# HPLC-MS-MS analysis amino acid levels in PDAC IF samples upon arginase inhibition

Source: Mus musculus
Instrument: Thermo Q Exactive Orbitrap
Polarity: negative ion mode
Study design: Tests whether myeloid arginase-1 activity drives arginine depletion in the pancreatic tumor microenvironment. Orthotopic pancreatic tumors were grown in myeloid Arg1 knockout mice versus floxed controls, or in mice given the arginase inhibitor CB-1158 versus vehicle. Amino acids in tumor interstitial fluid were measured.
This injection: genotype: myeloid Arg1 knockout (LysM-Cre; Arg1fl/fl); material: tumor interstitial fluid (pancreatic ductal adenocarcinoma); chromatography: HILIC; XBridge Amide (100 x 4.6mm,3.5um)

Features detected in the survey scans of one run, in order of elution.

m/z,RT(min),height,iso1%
116.929,7.50,1.1e5,-
88.963,7.50,1.1e5,-
216.994,7.50,9.4e4,-
266.088,7.50,6.9e4,-
176.057,7.50,6.8e4,-
146.018,7.50,6.7e4,-
199.098,7.50,5.5e4,-
174.041,7.50,5.0e4,-
89.046,7.53,5.1e5,-
96.970,7.53,4.7e5,-
201.039,7.53,1.8e5,-
130.047,7.53,8.6e4,-
132.954,7.55,9.5e4,-
216.031,7.55,9.0e4,-
135.971,7.55,8.9e4,-
94.991,7.55,8.3e4,-
231.036,7.55,7.3e4,-
137.060,7.55,7.0e4,-
137.164,7.55,6.7e4,-
100.012,7.55,6.3e4,-
282.045,7.55,6.2e4,-
250.981,7.55,5.6e4,-
243.062,7.58,6.1e5,11
283.078,7.58,4.0e5,-
282.084,7.58,3.9e5,-
217.083,7.58,2.0e5,-
222.098,7.58,1.9e5,-
220.083,7.58,1.7e5,-
147.066,7.58,1.3e5,-
206.002,7.58,1.2e5,-
285.094,7.58,1.2e5,-
211.986,7.58,1.1e5,-
188.020,7.58,9.6e4,-
91.031,7.58,9.4e4,-
227.015,7.58,7.4e4,-
318.062,7.58,7.4e4,-
412.110,7.58,7.3e4,-
225.994,7.58,5.6e4,-
253.031,7.58,5.5e4,-
138.020,7.58,3.8e4,-
201.054,7.60,7.7e5,4
116.972,7.60,6.8e5,-
87.045,7.60,4.6e5,-
165.077,7.60,4.4e5,-
236.061,7.60,3.6e5,-
375.148,7.60,3.2e5,-
310.114,7.60,2.5e5,16
246.021,7.60,2.5e5,-
185.022,7.60,2.4e5,-
130.015,7.60,2.3e5,-
369.134,7.60,2.0e5,-
340.125,7.60,1.8e5,-
155.057,7.60,1.7e5,-
197.067,7.60,1.6e5,-
322.060,7.60,1.5e5,25
340.071,7.60,1.4e5,-
227.991,7.60,1.4e5,-
100.040,7.60,1.4e5,-
134.866,7.60,1.4e5,-
212.016,7.60,1.3e5,-
222.045,7.60,1.3e5,-
312.047,7.60,1.2e5,-
192.034,7.60,1.2e5,-
238.019,7.60,1.1e5,-
183.007,7.60,9.9e4,-
232.005,7.60,9.8e4,-
127.999,7.60,9.7e4,-
292.093,7.60,9.4e4,-
136.863,7.60,9.4e4,-
250.046,7.60,9.3e4,-
311.062,7.60,9.1e4,-
221.976,7.60,9.0e4,-
214.013,7.60,8.4e4,-
184.021,7.60,7.5e4,-
404.310,7.60,5.7e4,-
220.996,7.60,5.5e4,-
149.061,7.60,3.8e4,-
230.047,7.62,2.8e5,-
252.035,7.62,2.7e5,-
306.126,7.62,2.6e5,-
132.946,7.62,2.5e5,-
211.082,7.62,2.5e5,-
241.093,7.62,2.4e5,-
328.074,7.62,1.9e5,-
204.088,7.62,1.9e5,-
300.112,7.62,1.7e5,-
346.085,7.62,1.6e5,-
296.099,7.62,1.5e5,-
223.997,7.62,1.4e5,-
192.959,7.62,1.2e5,-
158.912,7.62,1.0e5,-
306.033,7.62,8.4e4,-
124.988,7.62,8.2e4,-
249.079,7.62,8.0e4,-
244.032,7.62,7.0e4,-
127.897,7.62,6.8e4,-
293.051,7.62,6.7e4,-
314.980,7.62,6.4e4,-
286.079,7.62,5.7e4,-
166.051,7.62,5.2e4,-
133.052,7.65,7.1e5,-
173.026,7.65,5.6e5,-
123.902,7.65,3.7e5,-
162.077,7.65,3.0e5,-
152.048,7.65,2.8e5,-
211.001,7.65,2.0e5,-
227.077,7.65,1.5e5,-
159.011,7.65,1.5e5,-
148.050,7.65,1.4e5,-
249.025,7.65,1.4e5,-
172.030,7.65,1.4e5,-
144.030,7.65,1.4e5,-
267.036,7.65,1.2e5,-
298.115,7.65,1.1e5,-
367.136,7.65,1.1e5,-
134.944,7.65,9.1e4,-
126.020,7.65,8.9e4,-
206.104,7.65,8.6e4,-
194.956,7.65,6.1e4,-
156.998,7.65,5.8e4,-
121.039,7.65,3.6e4,-
88.994,7.67,6.5e5,-
125.900,7.67,1.4e5,-
145.062,7.67,9.2e4,-
60.018,7.67,4.9e4,-
74.025,7.69,6.0e5,-
89.047,7.72,7.3e5,-
349.126,7.72,5.4e5,17
280.104,7.72,3.8e5,-
338.073,7.72,1.7e5,-
223.020,7.72,1.4e5,-
238.994,7.72,8.4e4,-
104.035,7.72,8.2e4,-
299.006,7.72,6.8e4,-
100.004,7.72,5.6e4,-
201.026,7.74,3.5e5,16
129.032,7.74,2.7e5,-
351.141,7.74,1.9e5,-
118.030,7.74,1.3e5,-
158.119,7.74,1.2e5,-
167.878,7.74,1.0e5,-
243.135,7.74,7.4e4,-
218.067,7.74,7.2e4,-
169.877,7.74,7.1e4,-
201.968,7.74,6.8e4,-
240.049,7.74,6.2e4,-
133.046,7.74,5.5e4,-
158.995,7.74,5.1e4,-
145.087,7.74,4.9e4,-
209.004,7.74,4.0e4,-
308.064,7.74,4.0e4,-
89.003,7.77,6.6e5,-
208.119,7.77,6.2e5,-
263.041,7.77,3.8e5,-
319.079,7.77,3.2e5,-
210.038,7.77,2.9e5,-
257.078,7.77,2.9e5,-
266.070,7.77,2.7e5,-
198.090,7.77,1.9e5,-
279.060,7.77,1.3e5,-
127.051,7.77,1.2e5,-
224.023,7.77,1.2e5,-
185.994,7.77,1.2e5,-
202.108,7.77,1.2e5,-
252.145,7.77,1.0e5,-
264.027,7.77,1.0e5,-
317.063,7.77,8.7e4,-
262.130,7.77,7.8e4,-
156.001,7.77,6.5e4,-
286.024,7.77,6.1e4,-
194.103,7.77,5.3e4,-
139.051,7.77,4.6e4,-
189.091,7.79,7.5e5,-
187.073,7.79,6.5e5,-
89.034,7.79,5.0e5,-
365.121,7.79,3.6e5,-
227.059,7.79,2.6e5,-
288.071,7.79,2.5e5,-
278.044,7.79,2.1e5,-
280.068,7.79,2.0e5,-
272.097,7.79,1.8e5,-
262.069,7.79,1.6e5,-
353.215,7.79,1.5e5,-
326.110,7.79,1.3e5,-
203.068,7.79,1.2e5,-
189.040,7.79,1.1e5,-
302.001,7.79,1.0e5,-
286.082,7.79,7.9e4,-
116.063,7.79,6.8e4,-
157.025,7.79,6.6e4,-
226.071,7.79,5.7e4,-
163.040,7.79,5.7e4,-
235.974,7.79,4.4e4,-
272.054,7.81,6.8e5,-
217.030,7.81,4.8e5,-
116.067,7.81,4.0e5,-
198.075,7.81,3.6e5,-
214.049,7.81,2.8e5,-
79.957,7.81,2.0e5,-
274.051,7.81,1.8e5,-
236.077,7.81,1.4e5,-
164.012,7.81,1.3e5,-
212.060,7.81,1.2e5,-
263.084,7.81,1.2e5,-
175.001,7.81,1.1e5,-
220.062,7.81,9.9e4,-
216.099,7.81,8.6e4,-
274.061,7.81,8.4e4,-
234.976,7.81,5.5e4,-
128.021,7.81,4.3e4,-
187.098,7.84,8.0e5,11
361.093,7.84,4.5e5,-
352.122,7.84,3.9e5,-
173.004,7.84,2.3e5,-
181.966,7.84,1.4e5,-
171.066,7.84,1.1e5,-
254.107,7.84,9.9e4,-
353.064,7.84,8.6e4,-
138.988,7.84,8.4e4,-
171.103,7.84,6.4e4,-
345.098,7.84,5.1e4,-
169.062,7.84,4.6e4,-
89.035,7.86,4.2e5,-
89.016,7.86,3.3e5,-
117.069,7.86,2.4e5,-
120.079,7.86,6.7e4,-
221.984,7.88,6.6e5,-
89.015,7.88,4.4e5,-
217.108,7.88,2.5e5,-
196.073,7.88,2.2e5,-
134.028,7.88,1.6e5,-
166.029,7.88,1.5e5,-
110.025,7.88,1.1e5,-
185.082,7.88,7.6e4,-
236.021,7.88,6.1e4,-
75.022,7.88,4.7e4,-
123.956,7.91,9.1e5,17
206.010,7.91,9.0e5,-
123.991,7.91,6.5e5,-
173.057,7.91,3.5e5,-
123.998,7.91,2.6e5,-
106.981,7.91,2.4e5,-
123.987,7.91,1.8e5,-
249.009,7.91,1.8e5,-
193.072,7.91,1.8e5,-
288.975,7.91,1.8e5,-
254.034,7.91,1.6e5,-
124.036,7.91,1.5e5,-
124.109,7.91,1.5e5,-
128.007,7.91,1.0e5,-
313.035,7.91,1.0e5,-
411.995,7.91,7.9e4,-
315.050,7.91,7.8e4,-
285.083,7.91,7.8e4,-
89.040,7.91,6.3e4,-
81.953,7.91,5.2e4,-
80.965,7.91,4.6e4,-
116.075,7.93,6.4e5,-
116.077,7.93,3.2e5,-
122.089,7.93,2.7e5,-
163.025,7.93,2.5e5,-
123.723,7.93,1.6e5,-
134.895,7.93,1.4e5,-
123.719,7.93,1.1e5,-
304.034,7.93,9.8e4,-
346.990,7.93,9.0e4,-
251.995,7.93,8.2e4,-
280.236,7.93,7.7e4,-
126.056,7.93,7.4e4,-
94.981,7.93,6.5e4,-
334.082,7.96,3.1e5,-
253.093,7.96,2.8e5,-
374.037,7.96,2.6e5,-
287.128,7.96,1.7e5,-
123.367,7.96,1.3e5,-
89.043,7.96,7.7e4,-
62.257,7.96,6.5e4,-
63.962,7.96,5.5e4,-
271.004,7.98,8.8e5,-
124.059,7.98,7.7e5,-
123.958,7.98,7.6e5,-
124.024,7.98,7.3e5,-
131.046,7.98,4.8e5,-
123.993,7.98,3.9e5,-
88.995,7.98,3.3e5,-
119.976,7.98,3.0e5,-
281.997,7.98,2.5e5,-
499.051,7.98,2.3e5,-
181.029,7.98,2.1e5,-
207.969,7.98,7.9e4,-
273.000,7.98,7.5e4,-
306.087,8.00,9.4e5,-
121.030,8.00,9.0e5,-
316.035,8.00,8.2e5,14
298.024,8.00,4.2e5,-
173.082,8.00,3.5e5,-
297.046,8.00,3.1e5,-
174.041,8.00,2.4e5,-
135.024,8.00,1.9e5,-
247.040,8.00,1.1e5,-
172.025,8.00,6.9e4,-
396.019,8.00,5.9e4,-
319.048,8.00,5.1e4,-
123.971,8.03,5.7e5,-
114.060,8.03,2.0e5,-
317.109,8.03,1.9e5,-
259.130,8.03,1.3e5,-
138.093,8.03,1.1e5,-
279.036,8.03,1.0e5,-
223.982,8.03,5.8e4,-
86.025,8.03,4.4e4,-
271.103,8.05,3.2e5,-
175.016,8.05,3.2e5,-
174.962,8.05,2.0e5,-
114.936,8.05,1.7e5,-
325.095,8.05,1.6e5,-
175.089,8.05,1.4e5,-
174.998,8.05,1.2e5,-
175.109,8.05,1.1e5,-
60.020,8.05,3.3e4,-
226.012,8.07,9.4e5,6
351.057,8.07,7.6e5,-
281.051,8.07,6.8e5,10
309.046,8.07,5.6e5,-
367.052,8.07,5.6e5,17
263.041,8.07,4.5e5,-
190.036,8.07,4.2e5,-
119.067,8.07,3.6e5,-
123.902,8.07,3.2e5,-
236.005,8.07,1.8e5,-
212.033,8.07,1.7e5,-
125.900,8.07,1.6e5,-
293.052,8.07,1.5e5,-
365.037,8.07,1.5e5,-
115.053,8.07,1.3e5,-
175.268,8.07,1.3e5,-
251.041,8.07,8.9e4,-
370.059,8.07,8.9e4,-
421.076,8.07,7.9e4,-
233.030,8.10,7.9e5,8
159.030,8.10,5.3e5,-
128.072,8.10,3.9e5,-
211.002,8.10,3.1e5,-
383.047,8.10,2.1e5,-
196.059,8.10,1.4e5,-
212.999,8.10,9.9e4,-
219.015,8.10,9.3e4,-
218.006,8.10,7.2e4,-
62.021,8.10,5.3e4,-
112.988,8.12,5.7e5,-
254.015,8.12,4.8e5,-
241.093,8.12,2.1e5,-
175.036,8.12,1.9e5,-
253.217,8.12,1.2e5,-
364.092,8.12,1.2e5,-
305.052,8.12,1.1e5,-
223.020,8.12,1.0e5,-
119.073,8.12,8.6e4,-
323.063,8.12,8.2e4,-
363.075,8.12,7.3e4,-
202.073,8.12,7.2e4,-
315.093,8.15,8.1e5,-
174.017,8.15,5.4e5,-
321.047,8.15,5.2e5,16
353.096,8.15,2.5e5,-
300.133,8.15,2.0e5,-
369.121,8.15,1.6e5,-
203.083,8.15,1.2e5,-
297.244,8.15,8.7e4,-
189.004,8.15,7.1e4,-
303.036,8.15,6.5e4,-
294.119,8.17,6.5e5,14
89.055,8.17,3.2e5,-
353.073,8.17,2.5e5,-
159.066,8.17,2.0e5,-
292.036,8.17,1.9e5,-
215.147,8.17,1.1e5,-
290.088,8.17,9.3e4,-
224.023,8.17,9.0e4,-
157.087,8.17,7.6e4,-
126.031,8.17,6.9e4,-
94.981,8.17,6.7e4,-
129.072,8.17,6.2e4,-
267.072,8.17,5.9e4,-
132.013,8.17,5.4e4,-
94.030,8.17,5.0e4,-
242.052,8.19,8.4e5,7
408.145,8.19,6.1e5,14
337.055,8.19,5.3e5,12
275.054,8.19,5.2e5,-
279.233,8.19,3.1e5,-
169.008,8.19,2.9e5,-
83.014,8.19,2.9e5,-
321.081,8.19,2.4e5,-
98.007,8.19,2.3e5,-
129.014,8.19,2.0e5,-
277.051,8.19,1.9e5,-
296.135,8.19,1.5e5,-
217.019,8.19,1.2e5,-
277.033,8.19,1.2e5,-
